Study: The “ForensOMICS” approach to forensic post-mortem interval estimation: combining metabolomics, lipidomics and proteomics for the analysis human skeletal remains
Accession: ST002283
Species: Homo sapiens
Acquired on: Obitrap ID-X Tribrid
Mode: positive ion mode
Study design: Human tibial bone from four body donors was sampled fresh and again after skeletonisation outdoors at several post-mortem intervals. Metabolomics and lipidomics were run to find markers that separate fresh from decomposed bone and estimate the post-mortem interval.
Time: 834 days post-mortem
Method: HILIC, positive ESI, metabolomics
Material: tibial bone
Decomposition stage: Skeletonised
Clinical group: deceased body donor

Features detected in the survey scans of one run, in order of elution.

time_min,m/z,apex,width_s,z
7.37,550.249,1.5e5,5,1
7.37,441.208,1.1e5,4,-
7.37,328.232,1.1e5,4,-
7.37,879.609,6.8e4,5,-
7.37,443.224,6.7e4,7,-
7.37,424.218,5.7e4,7,-
7.37,797.997,5.5e4,14,-
7.37,353.181,5.2e4,5,-
7.37,695.435,4.7e4,4,-
7.38,173.103,1.6e5,6,-
7.38,563.067,1.4e5,6,-
7.38,777.542,1.0e5,7,-
7.38,684.427,1.0e5,5,1
7.38,553.723,6.9e4,6,-
7.38,611.386,6.7e4,2,-
7.38,468.815,5.6e4,14,-
7.38,626.062,5.5e4,10,-
7.38,285.155,5.5e4,6,-
7.38,622.103,5.2e4,5,-
7.38,285.166,5.1e4,3,-
7.38,489.313,4.8e4,6,-
7.39,115.086,2.2e5,4,-
7.40,295.175,6.3e4,4,-
7.40,366.202,4.2e4,4,-
7.41,329.148,2.3e5,5,1
7.41,173.459,1.2e5,6,-
7.41,313.150,8.1e4,8,-
7.41,685.649,6.9e4,4,-
7.41,534.051,5.7e4,15,-
7.41,822.070,5.3e4,5,-
7.41,533.840,5.0e4,6,-
7.42,258.192,4.2e4,2,-
7.43,587.738,8.4e4,17,-
7.43,687.638,6.3e4,9,-
7.43,607.093,6.1e4,10,-
7.43,404.228,5.9e4,3,-
7.43,700.553,5.6e4,6,-
7.44,154.097,1.5e5,3,-
7.44,476.213,8.1e4,4,-
7.44,229.165,5.6e4,5,-
